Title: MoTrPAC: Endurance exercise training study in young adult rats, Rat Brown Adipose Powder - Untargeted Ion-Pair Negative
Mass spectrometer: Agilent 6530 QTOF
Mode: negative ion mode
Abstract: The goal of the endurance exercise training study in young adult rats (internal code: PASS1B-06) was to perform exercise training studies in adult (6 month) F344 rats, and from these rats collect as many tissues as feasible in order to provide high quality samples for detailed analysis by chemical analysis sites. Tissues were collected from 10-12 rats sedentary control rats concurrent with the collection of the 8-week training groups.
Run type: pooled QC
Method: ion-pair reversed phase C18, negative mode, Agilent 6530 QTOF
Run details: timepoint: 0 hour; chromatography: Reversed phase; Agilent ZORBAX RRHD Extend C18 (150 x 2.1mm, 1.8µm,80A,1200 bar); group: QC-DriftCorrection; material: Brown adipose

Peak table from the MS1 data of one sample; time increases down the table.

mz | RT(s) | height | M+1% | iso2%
979.165 | 413 | 2.5e3 | - | -
363.993 | 413 | 2.5e3 | - | -
949.094 | 413 | 2.4e3 | - | -
965.059 | 413 | 2.3e3 | - | -
863.074 | 413 | 2.1e3 | - | -
555.993 | 413 | 2.0e3 | - | -
1190.135 | 413 | 1.9e3 | - | -
980.171 | 414 | 9.8e3 | 40 | -
958.189 | 414 | 7.8e3 | 45 | -
733.118 | 414 | 7.5e3 | 28 | -
669.081 | 414 | 7.2e3 | 49 | 52
361.997 | 414 | 6.7e3 | - | -
1037.195 | 414 | 6.3e3 | 49 | 28
598.046 | 414 | 6.2e3 | 25 | -
476.075 | 414 | 6.2e3 | - | -
927.113 | 414 | 5.9e3 | 29 | -
749.083 | 414 | 5.2e3 | - | -
1152.184 | 414 | 5.0e3 | 54 | 42
1174.167 | 414 | 4.9e3 | 46 | 42
180.842 | 414 | 4.9e3 | - | -
1158.199 | 414 | 4.8e3 | 45 | -
1059.177 | 414 | 4.7e3 | 42 | -
1062.181 | 414 | 4.5e3 | - | -
254.079 | 414 | 4.4e3 | - | -
986.190 | 414 | 4.2e3 | - | -
755.101 | 414 | 4.2e3 | 29 | -
1078.150 | 414 | 3.3e3 | - | -
115.921 | 414 | 3.2e3 | - | -
998.145 | 414 | 3.2e3 | - | -
771.066 | 414 | 3.0e3 | - | -
691.063 | 414 | 3.0e3 | 51 | 47
1084.165 | 414 | 2.9e3 | - | -
943.078 | 414 | 2.8e3 | - | -
534.012 | 414 | 2.8e3 | - | -
128.036 | 414 | 2.7e3 | - | -
1100.128 | 414 | 2.7e3 | - | -
902.126 | 414 | 2.5e3 | - | -
1099.125 | 414 | 2.4e3 | - | -
1196.148 | 414 | 2.4e3 | - | -
1081.159 | 414 | 2.3e3 | - | -
905.130 | 414 | 2.3e3 | - | -
921.096 | 414 | 2.3e3 | - | -
498.059 | 414 | 2.3e3 | - | -
1115.093 | 414 | 2.2e3 | 76 | -
1000.142 | 414 | 2.2e3 | - | -
1122.109 | 414 | 2.1e3 | 70 | -
431.963 | 414 | 2.1e3 | - | -
425.030 | 414 | 1.9e3 | - | -
350.041 | 415 | 9.8e3 | - | -
410.062 | 415 | 9.5e3 | 24 | -
486.048 | 415 | 9.2e3 | 21 | -
629.114 | 415 | 6.3e3 | - | -
448.017 | 415 | 5.6e3 | - | -
391.054 | 415 | 4.8e3 | - | -
427.984 | 415 | 4.7e3 | 34 | -
442.002 | 415 | 4.4e3 | - | -
338.066 | 415 | 4.1e3 | - | -
679.105 | 415 | 4.0e3 | - | -
752.094 | 415 | 3.9e3 | 38 | -
383.982 | 415 | 3.0e3 | - | -
620.028 | 415 | 2.9e3 | - | -
382.051 | 415 | 2.7e3 | - | -
695.079 | 415 | 2.7e3 | - | -
511.047 | 415 | 2.6e3 | - | -
399.977 | 415 | 2.4e3 | - | -
524.005 | 415 | 2.3e3 | - | -
508.029 | 416 | 4.2e3 | - | -
413.037 | 416 | 2.9e3 | - | -
191.020 | 416 | 2.9e3 | - | -
360.014 | 416 | 2.9e3 | - | -
338.031 | 416 | 2.5e3 | - | -
385.025 | 416 | 2.4e3 | - | -
440.052 | 417 | 6.7e3 | - | -
462.033 | 417 | 5.0e3 | - | -
617.184 | 417 | 2.9e3 | - | -
301.969 | 417 | 2.7e3 | - | -
335.012 | 417 | 2.1e3 | - | -
560.008 | 417 | 2.1e3 | - | -
198.918 | 417 | 2.0e3 | - | -
423.027 | 418 | 8.9e3 | 22 | -
301.052 | 418 | 2.6e3 | - | -
392.106 | 418 | 2.4e3 | - | -
460.135 | 418 | 2.2e3 | - | -
210.912 | 418 | 2.0e3 | - | -
255.984 | 418 | 2.0e3 | - | -
110.985 | 419 | 3.8e3 | - | -
366.026 | 419 | 3.5e3 | - | -
304.982 | 419 | 2.8e3 | - | -
390.932 | 419 | 2.2e3 | - | -
402.967 | 419 | 2.0e3 | - | -
290.959 | 420 | 5.4e3 | - | -
296.973 | 420 | 2.6e3 | - | -
446.097 | 420 | 2.3e3 | - | -
402.962 | 420 | 2.3e3 | - | -
378.976 | 420 | 2.1e3 | - | -
368.153 | 420 | 2.1e3 | - | -
372.960 | 421 | 3.9e3 | - | -
99.926 | 421 | 2.7e3 | - | -
454.963 | 421 | 2.5e3 | - | -
134.895 | 422 | 2.3e3 | - | -
432.980 | 423 | 3.7e3 | - | -
416.980 | 423 | 3.6e3 | - | -
346.296 | 423 | 3.2e3 | - | -
334.978 | 423 | 2.6e3 | - | -
242.965 | 423 | 2.6e3 | - | -
498.984 | 424 | 5.0e3 | - | -
316.979 | 424 | 4.4e3 | - | -
229.012 | 424 | 3.6e3 | - | -
514.981 | 424 | 3.2e3 | - | -
438.992 | 424 | 2.6e3 | - | -
358.947 | 425 | 4.4e3 | - | -
516.956 | 425 | 3.5e3 | - | -
482.982 | 425 | 2.8e3 | - | -
408.982 | 425 | 2.3e3 | - | -
598.956 | 425 | 2.2e3 | - | -
387.025 | 426 | 6.0e3 | - | -
480.985 | 426 | 5.5e3 | - | -
463.012 | 426 | 5.2e3 | - | -
305.023 | 426 | 5.1e3 | - | -
276.941 | 426 | 5.0e3 | - | -
132.924 | 426 | 4.9e3 | - | -
236.971 | 426 | 4.3e3 | - | -
282.958 | 426 | 3.2e3 | - | -
587.003 | 426 | 3.0e3 | - | -
580.987 | 426 | 2.9e3 | - | -
456.995 | 426 | 2.3e3 | - | -
429.014 | 426 | 2.2e3 | - | -
243.028 | 426 | 2.0e3 | - | -
425.975 | 426 | 1.9e3 | - | -
61.989 | 427 | 9.6e3 | - | -
340.996 | 427 | 6.4e3 | - | -
505.000 | 427 | 6.2e3 | - | -
398.983 | 427 | 5.5e3 | - | -
374.992 | 427 | 4.1e3 | - | -
440.964 | 427 | 3.8e3 | 33 | 27
143.992 | 427 | 3.3e3 | - | -
580.982 | 427 | 3.1e3 | - | -
100.934 | 427 | 3.1e3 | - | -
392.965 | 427 | 2.9e3 | - | -
714.166 | 427 | 2.9e3 | - | -
522.964 | 427 | 2.8e3 | - | -
219.978 | 427 | 2.8e3 | - | -
434.952 | 427 | 2.7e3 | - | -
556.970 | 427 | 2.6e3 | - | -
400.976 | 427 | 2.6e3 | - | -
347.013 | 427 | 2.5e3 | - | -
540.970 | 427 | 2.4e3 | - | -
1108.118 | 428 | 2.9e3 | - | -
119.947 | 428 | 2.9e3 | - | -
131.945 | 428 | 2.2e3 | - | -
401.040 | 428 | 2.1e3 | - | -
200.955 | 428 | 2.1e3 | - | -
319.043 | 429 | 8.4e3 | - | -
1086.138 | 429 | 5.3e3 | 36 | -
856.097 | 429 | 4.3e3 | - | -
178.018 | 429 | 2.4e3 | - | -
880.031 | 429 | 2.0e3 | - | -
576.030 | 430 | 8.2e3 | 26 | -
774.096 | 430 | 7.3e3 | 22 | -
892.120 | 430 | 6.7e3 | 39 | 16
906.135 | 430 | 3.2e3 | - | -
686.088 | 430 | 2.5e3 | - | -
766.084 | 430 | 2.5e3 | - | -
551.044 | 430 | 2.5e3 | - | -
793.170 | 430 | 2.1e3 | - | -
328.937 | 430 | 2.0e3 | - | -
969.186 | 430 | 2.0e3 | - | -
673.093 | 431 | 3.8e3 | 25 | -
408.012 | 431 | 2.8e3 | - | -
99.117 | 432 | 2.9e3 | - | -
60.267 | 432 | 2.6e3 | - | -
982.152 | 433 | 8.2e3 | 42 | 18
1012.629 | 433 | 7.6e3 | 92 | -
943.622 | 433 | 2.3e3 | - | -
960.594 | 433 | 2.1e3 | 97 | -
835.118 | 434 | 5.9e3 | - | -
700.075 | 434 | 3.6e3 | - | -
963.152 | 434 | 2.2e3 | 51 | -
787.115 | 434 | 1.9e3 | 63 | -
952.109 | 434 | 1.9e3 | - | -
763.032 | 435 | 8.8e3 | 31 | -
698.078 | 435 | 8.3e3 | - | -
1015.638 | 435 | 8.1e3 | 85 | -
922.130 | 435 | 4.3e3 | 42 | -
1064.627 | 435 | 3.8e3 | 90 | -
559.027 | 435 | 3.5e3 | 49 | -
951.606 | 435 | 3.5e3 | - | -
962.598 | 435 | 2.6e3 | 89 | -
655.994 | 435 | 2.5e3 | - | -
673.594 | 435 | 2.4e3 | - | -
778.041 | 435 | 2.4e3 | - | -
718.022 | 435 | 2.1e3 | - | -
782.060 | 436 | 8.4e3 | 29 | 9
638.024 | 436 | 6.6e3 | - | -
954.614 | 436 | 5.1e3 | 44 | -
726.040 | 436 | 4.2e3 | - | -
802.022 | 436 | 3.7e3 | 31 | -
820.091 | 436 | 3.2e3 | 42 | -
804.043 | 436 | 2.8e3 | 61 | -
842.070 | 436 | 2.6e3 | - | -
